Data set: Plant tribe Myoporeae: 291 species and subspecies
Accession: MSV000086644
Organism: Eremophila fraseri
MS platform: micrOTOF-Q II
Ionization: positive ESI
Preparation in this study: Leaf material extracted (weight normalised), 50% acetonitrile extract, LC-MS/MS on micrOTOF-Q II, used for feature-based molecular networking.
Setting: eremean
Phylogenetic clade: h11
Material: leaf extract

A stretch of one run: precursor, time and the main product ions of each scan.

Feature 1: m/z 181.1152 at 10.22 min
#mz;RA
67.0534;0.15
77.0373;0.17
79.0551;0.22
81.0707;0.10
91.0546;0.20
93.0703;0.62
94.0726;0.10
95.0865;0.40
105.0685;0.16
107.0848;1.00
111.0454;0.12
117.0748;0.09
119.0829;0.26
121.0628;0.09
121.1007;0.26
135.1176;0.65
145.1017;0.13
163.1114;0.22

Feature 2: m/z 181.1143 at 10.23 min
#mz;RA
67.0546;0.18
77.0352;0.13
79.0540;0.30
81.0692;0.42
91.0533;0.42
93.0700;0.88
95.0881;0.39
105.0686;0.42
107.0855;1.00
111.0437;0.12
119.0866;0.15
121.0636;0.17
121.1008;0.56
125.0576;0.10
135.1159;0.70
139.0750;0.22
145.1010;0.18
163.1139;0.17

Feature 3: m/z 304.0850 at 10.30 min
#mz;RA
79.0534;0.11
81.0706;0.37
93.0695;0.46
95.0853;0.32
105.0705;0.18
107.0849;0.47
109.1026;0.22
119.0855;0.20
121.1015;0.32
133.1000;0.19
135.1169;0.15
145.1008;0.16
147.1170;0.18
149.1315;0.14
159.1170;0.15
161.1337;0.22
163.0377;0.87
167.0327;1.00

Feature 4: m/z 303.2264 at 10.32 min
#mz;RA
69.0703;0.09
81.0692;0.27
93.0701;0.27
95.0854;0.17
105.0687;0.19
107.0848;0.28
109.1016;0.13
119.0861;0.16
121.1012;0.28
133.1006;0.13
135.0443;0.11
145.0284;0.11
147.1175;0.13
159.1182;0.11
161.1319;0.13
163.0390;0.78
164.0422;0.09
167.0338;1.00

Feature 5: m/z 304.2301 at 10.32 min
#mz;RA
69.0699;0.10
79.0547;0.08
81.0696;0.20
93.0699;0.31
95.0852;0.16
105.0695;0.13
107.0857;0.29
109.1009;0.10
119.0845;0.13
121.1009;0.20
133.1006;0.15
135.1168;0.10
145.0291;0.11
147.1161;0.10
161.1329;0.12
163.0392;0.79
167.0341;1.00
168.0368;0.10

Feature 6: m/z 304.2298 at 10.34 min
#mz;RA
79.0533;0.06
81.0701;0.14
93.0704;0.15
95.0854;0.09
105.0706;0.07
107.0857;0.18
109.1013;0.06
119.0856;0.11
121.1009;0.12
133.1004;0.07
135.0441;0.07
145.0282;0.09
147.1169;0.07
161.1323;0.07
163.0388;0.80
164.0421;0.07
167.0335;1.00
168.0378;0.08

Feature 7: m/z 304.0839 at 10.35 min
#mz;RA
81.0692;0.09
93.0699;0.14
95.0864;0.08
105.0699;0.06
107.0857;0.11
109.1013;0.05
119.0855;0.06
121.1005;0.09
133.1001;0.04
135.0436;0.08
145.0280;0.12
147.1169;0.05
161.1329;0.06
163.0384;0.82
164.0418;0.09
167.0338;1.00
168.0372;0.09
193.0491;0.04

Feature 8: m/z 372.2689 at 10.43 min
#mz;RA
95.0863;0.16
107.0852;0.14
133.1000;0.12
135.1168;0.15
137.0935;0.11
145.1029;0.10
187.1476;0.09
255.2129;0.21
261.1823;0.15
273.2313;0.14
283.2034;0.25
291.2306;0.22
301.2144;1.00
302.2202;0.30
319.2270;0.74
320.2303;0.24
337.2376;0.37
338.2460;0.15

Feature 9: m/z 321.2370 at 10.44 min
#mz;RA
79.0540;0.29
81.0695;0.47
93.0693;0.64
95.0849;1.00
107.0855;0.93
109.1000;0.73
119.0861;0.42
121.1015;0.75
123.1169;0.33
131.0865;0.31
133.1002;0.41
135.1179;0.50
137.0946;0.40
149.0937;0.30
149.1303;0.41
161.1326;0.45
179.1437;0.36
303.2319;0.34

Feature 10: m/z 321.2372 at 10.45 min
#mz;RA
69.0707;0.30
81.0690;0.60
93.0698;0.61
95.0859;1.00
107.0849;0.79
109.1012;0.54
119.0852;0.38
121.1012;0.73
123.1161;0.57
133.1019;0.40
135.1155;0.82
137.0973;0.44
147.1151;0.46
149.1344;0.53
151.1115;0.40
159.1172;0.31
161.1311;0.70
303.2296;0.49

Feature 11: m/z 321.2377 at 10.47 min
#mz;RA
81.0691;0.62
93.0696;0.50
95.0853;1.00
107.0867;0.66
109.1010;0.59
119.0845;0.44
121.1009;0.95
123.1161;0.58
133.1009;0.62
135.1167;0.71
137.0952;0.37
147.1177;0.41
149.0971;0.35
149.1307;0.46
159.1178;0.34
161.1340;0.44
173.1354;0.34
303.2300;0.36

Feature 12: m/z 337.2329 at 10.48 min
#mz;RA
81.0695;0.71
83.0853;0.30
93.0690;0.67
95.0865;0.97
105.0698;0.34
107.0855;1.00
109.1018;0.80
119.0851;0.37
121.1002;0.86
123.1166;0.41
133.1008;0.67
135.1153;0.58
145.1022;0.38
147.1164;0.56
149.1351;0.43
159.1169;0.31
161.1330;0.51
175.1469;0.50

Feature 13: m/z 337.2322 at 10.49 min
#mz;RA
81.0695;0.65
93.0697;0.46
95.0861;1.00
107.0861;0.76
109.1007;0.63
111.0801;0.32
119.0863;0.43
121.1011;0.63
123.1160;0.53
133.1022;0.37
135.1158;0.52
145.1005;0.34
147.1147;0.45
149.1321;0.51
161.1337;0.46
175.1488;0.46
255.2116;0.37
301.2226;0.29

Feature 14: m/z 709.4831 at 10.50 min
#mz;RA
109.1013;0.02
123.1177;0.02
193.1204;0.01
255.2117;0.03
257.2286;0.01
273.2218;0.06
274.2261;0.02
275.2380;0.01
283.2029;0.03
301.2166;0.27
302.2180;0.07
319.2266;1.00
320.2298;0.20
321.2349;0.02
337.2370;0.50
338.2410;0.11
355.2477;0.32
356.2537;0.07

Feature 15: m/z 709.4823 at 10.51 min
#mz;RA
123.1158;0.02
161.1350;0.01
183.1007;0.01
255.2123;0.03
257.2259;0.01
273.2225;0.06
283.2034;0.02
301.2153;0.36
302.2203;0.06
303.2222;0.02
319.2263;1.00
320.2300;0.21
321.2354;0.03
337.2371;0.55
338.2401;0.13
339.2420;0.02
355.2468;0.33
356.2495;0.07

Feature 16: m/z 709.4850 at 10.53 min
#mz;RA
109.0991;0.01
179.1114;0.01
191.1069;0.01
255.2117;0.02
273.2205;0.05
275.2342;0.01
283.2055;0.03
301.2161;0.25
302.2172;0.07
319.2260;1.00
320.2310;0.19
321.2318;0.02
337.2370;0.52
338.2419;0.12
339.2433;0.01
355.2484;0.37
356.2495;0.09
357.2531;0.01

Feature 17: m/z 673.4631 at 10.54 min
#mz;RA
109.1019;0.02
175.1447;0.02
255.2155;0.07
265.1912;0.03
273.2178;0.07
283.2115;0.05
284.2127;0.02
301.2151;0.52
302.2176;0.12
303.2299;0.04
319.2288;1.00
320.2283;0.24
320.3199;0.03
321.2328;0.03
337.2375;0.34
338.2410;0.07
355.2504;0.20
356.2469;0.04

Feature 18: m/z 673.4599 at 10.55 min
#mz;RA
81.0692;0.02
107.0862;0.02
135.1133;0.02
191.1089;0.03
255.2107;0.06
273.2209;0.07
274.2252;0.02
283.2020;0.04
301.2163;0.43
302.2151;0.08
303.2285;0.04
319.2262;1.00
320.2299;0.21
321.2278;0.04
337.2389;0.29
338.2399;0.04
355.2487;0.19
356.2534;0.05

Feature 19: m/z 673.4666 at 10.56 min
#mz;RA
149.1314;0.03
175.1471;0.02
255.2069;0.05
257.2236;0.03
273.2203;0.03
274.2279;0.04
283.2068;0.04
283.2429;0.06
301.2157;0.42
302.2182;0.09
303.2344;0.05
319.2268;1.00
320.2308;0.18
321.2397;0.05
337.2348;0.29
338.2406;0.06
355.2440;0.17
356.2550;0.03

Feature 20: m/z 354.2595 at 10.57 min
#mz;RA
81.0701;0.65
93.0697;0.70
95.0850;1.00
105.0687;0.48
107.0846;0.97
109.1011;0.83
119.0849;0.58
121.1011;0.71
123.1162;0.59
133.0996;0.55
135.1171;0.65
147.1173;0.62
149.1302;0.70
161.1327;0.61
175.1477;0.59
213.1622;0.45
255.2134;0.57
301.2164;0.88

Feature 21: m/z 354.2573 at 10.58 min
#mz;RA
81.0689;0.59
93.0708;0.41
95.0855;0.86
105.0703;0.29
107.0858;1.00
109.1010;0.75
119.0864;0.39
121.1025;0.47
123.1153;0.46
133.1002;0.68
135.1169;0.72
147.1158;0.56
149.1323;0.75
161.1320;0.51
175.1481;0.88
185.1345;0.33
255.2088;0.53
301.2168;0.79

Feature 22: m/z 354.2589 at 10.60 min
#mz;RA
81.0697;0.57
93.0702;0.48
95.0848;0.71
105.0708;0.39
107.0850;1.00
109.0997;0.85
119.0837;0.36
121.1014;0.64
123.1164;0.53
133.1053;0.40
135.1163;0.65
147.1174;0.59
149.1344;0.65
161.1335;0.52
163.1468;0.43
175.1519;0.48
255.2109;0.60
301.2143;0.52

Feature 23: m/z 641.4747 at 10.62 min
#mz;RA
95.0824;0.20
109.1011;0.10
121.1002;0.09
123.1309;0.10
149.1334;0.24
163.1535;0.27
193.1230;0.17
207.1496;0.11
221.1612;0.10
247.1752;0.22
257.2317;0.18
258.2417;0.12
285.2215;0.19
303.2310;1.00
304.2314;0.38
310.2271;0.08
319.2320;0.08
321.2347;0.09

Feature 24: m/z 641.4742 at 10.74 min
#mz;RA
81.0714;0.07
95.0866;0.12
109.1013;0.08
121.1025;0.11
123.1144;0.08
135.1168;0.09
149.1315;0.19
151.0760;0.05
163.1462;0.12
193.1210;0.07
207.1424;0.06
233.1553;0.06
247.1673;0.14
257.2256;0.17
267.2060;0.05
285.2173;0.18
303.2336;1.00
304.2351;0.27

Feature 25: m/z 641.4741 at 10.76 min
#mz;RA
81.0715;0.07
95.0866;0.07
109.1012;0.14
121.1001;0.10
123.1163;0.06
149.1333;0.18
163.1468;0.12
179.1054;0.07
193.1227;0.11
207.1379;0.07
219.1372;0.04
221.1570;0.04
233.1499;0.09
247.1723;0.13
257.2259;0.14
285.2212;0.15
303.2323;1.00
304.2357;0.21

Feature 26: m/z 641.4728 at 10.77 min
#mz;RA
95.0830;0.09
109.1011;0.18
121.1025;0.14
123.1186;0.13
135.1174;0.06
149.1322;0.23
163.1487;0.13
179.1041;0.06
193.1238;0.13
207.1381;0.07
221.1532;0.06
247.1725;0.14
257.2232;0.15
285.2196;0.15
286.2229;0.06
303.2303;1.00
304.2352;0.30
321.2416;0.07

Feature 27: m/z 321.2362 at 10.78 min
#mz;RA
69.0694;0.50
79.0534;0.39
81.0702;0.53
93.0709;0.65
95.0851;1.00
105.0705;0.40
107.0855;0.76
109.1016;0.46
119.0862;0.35
121.1005;0.63
123.1161;0.43
133.1008;0.44
135.1144;0.69
145.1013;0.36
147.1186;0.39
159.1183;0.30
161.1328;0.41
303.2272;0.40

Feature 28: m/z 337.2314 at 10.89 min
#mz;RA
81.0699;0.98
93.0706;0.69
95.0860;0.81
105.0690;0.32
107.0859;1.00
109.1019;0.56
119.0865;0.54
121.1002;0.60
133.1006;0.60
135.1177;0.53
137.0957;0.49
145.1024;0.29
147.1181;0.33
159.1159;0.51
161.1347;0.30
173.1315;0.27
199.1477;0.33
255.2097;0.31

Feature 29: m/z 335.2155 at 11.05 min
#mz;RA
67.0534;0.17
69.0687;0.18
81.0695;0.24
93.0709;0.32
95.0851;1.00
105.0679;0.20
107.0853;0.76
109.1022;0.33
119.0856;0.46
121.1019;0.29
133.1008;0.38
135.1150;0.62
145.1008;0.27
147.1161;0.21
149.0939;0.24
149.1316;0.26
159.1176;0.25
175.1475;0.20

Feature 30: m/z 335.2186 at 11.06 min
#mz;RA
67.0539;0.26
81.0677;0.57
93.0708;0.65
95.0873;1.00
97.0654;0.26
105.0697;0.25
107.0868;0.95
109.0994;0.46
119.0850;0.67
121.0996;0.59
133.0996;0.49
135.1155;0.70
145.1021;0.36
147.1164;0.42
149.0973;0.26
149.1326;0.30
159.1149;0.35
175.1459;0.36
